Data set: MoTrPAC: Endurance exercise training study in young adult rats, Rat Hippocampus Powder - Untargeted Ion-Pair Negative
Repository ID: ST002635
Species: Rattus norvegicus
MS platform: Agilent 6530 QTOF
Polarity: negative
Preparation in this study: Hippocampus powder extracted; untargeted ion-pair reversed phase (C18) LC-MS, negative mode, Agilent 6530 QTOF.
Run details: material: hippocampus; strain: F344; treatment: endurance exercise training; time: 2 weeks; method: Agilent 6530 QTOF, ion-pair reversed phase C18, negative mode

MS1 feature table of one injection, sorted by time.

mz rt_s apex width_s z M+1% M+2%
800.056 828 1.8e3 30 - - -
850.062 828 1.7e3 20 - - -
695.028 829 2.2e3 16 - - -
748.047 829 2.0e3 37 - - -
890.087 829 1.8e3 8 - - -
673.019 829 1.8e3 10 - - -
879.065 829 1.6e3 13 - - -
982.015 829 1.4e3 11 - - -
670.048 829 1.2e3 5 - - -
900.064 829 1.2e3 13 - - -
770.051 830 2.0e3 18 - - -
841.049 830 1.9e3 13 - - -
865.058 830 1.7e3 6 - - -
861.051 830 1.6e3 10 - - -
694.035 830 1.6e3 15 - - -
886.061 830 1.5e3 10 - - -
623.010 830 1.5e3 6 - - -
876.063 830 1.5e3 46 - - -
909.055 830 1.4e3 11 - - -
474.980 830 1.1e3 8 - - -
287.122 831 2.4e3 4 - - -
496.308 831 2.0e3 23 - - -
806.052 831 2.0e3 21 - - -
824.052 831 1.9e3 8 - - -
818.067 831 1.8e3 9 - - -
667.017 831 1.8e3 6 - - -
920.083 831 1.2e3 7 - - -
912.067 831 1.1e3 38 - - -
656.831 832 4.1e3 57 - - -
693.026 832 2.1e3 6 - - -
722.050 832 1.7e3 9 - - -
832.066 832 1.6e3 8 - - -
754.056 832 1.5e3 12 - - -
635.015 832 1.4e3 9 - - -
856.063 832 1.4e3 10 - - -
864.072 832 1.3e3 14 - - -
514.360 832 1.3e3 5 - - -
741.809 833 5.0e3 54 - - -
820.050 833 1.9e3 15 - - -
1038.022 833 1.9e3 28 - - -
783.059 833 1.9e3 8 - - -
763.025 833 1.6e3 12 - - -
696.025 833 1.3e3 9 - - -
910.058 833 1.1e3 5 - - -
367.213 834 4.6e3 6 1 28 -
911.763 834 4.6e3 48 - - -
810.055 834 1.8e3 14 - - -
484.276 834 1.8e3 13 - - -
826.049 834 1.7e3 10 - - -
704.040 834 1.5e3 6 - - -
767.030 834 1.5e3 14 - - -
737.028 834 1.4e3 6 - - -
920.067 834 1.4e3 12 - - -
836.056 834 1.3e3 18 - - -
712.033 834 1.3e3 9 - - -
685.023 834 1.3e3 10 - - -
611.015 834 1.2e3 9 - - -
898.058 834 1.1e3 23 - - -
868.066 835 2.6e3 58 - - -
828.059 835 1.7e3 5 - - -
848.060 835 1.6e3 31 - - -
819.048 835 1.5e3 5 - - -
766.041 835 1.4e3 6 - - -
880.074 835 1.3e3 8 - - -
627.021 835 1.3e3 6 - - -
882.074 835 1.2e3 10 - - -
631.024 835 1.1e3 6 - - -
426.262 836 1.7e3 4 - - -
985.000 836 1.5e3 20 - - -
1040.037 836 1.2e3 14 - - -
658.034 836 1.1e3 11 - - -
827.033 836 1.1e3 17 - - -
953.044 837 2.5e3 44 - - -
834.049 837 1.6e3 11 - - -
1069.040 837 1.3e3 8 - - -
1137.042 837 1.2e3 11 - - -
739.029 838 1.6e3 7 - - -
468.274 838 1.5e3 8 - - -
874.070 838 1.2e3 8 - - -
411.251 839 3.4e3 8 - - -
473.219 839 1.7e3 19 - - -
513.992 839 1.3e3 24 - - -
1170.055 839 1.2e3 12 - - -
838.053 839 1.2e3 6 - - -
914.070 839 1.1e3 8 - - -
659.021 839 1.1e3 9 - - -
726.036 840 1.1e3 8 - - -
1007.056 841 1.2e3 12 - - -
940.034 841 1.1e3 9 - - -
1109.031 841 1.1e3 6 - - -
1131.057 842 1.7e3 11 - - -
1085.064 842 1.6e3 5 - - -
1051.042 842 1.5e3 13 - - -
1059.049 842 1.4e3 10 - - -
1043.039 842 1.3e3 8 - - -
723.014 842 1.2e3 7 - - -
1117.053 843 2.1e3 26 - - -
112.985 843 2.0e3 17 - - -
1107.054 843 1.6e3 15 - - -
1153.060 843 1.5e3 24 - - -
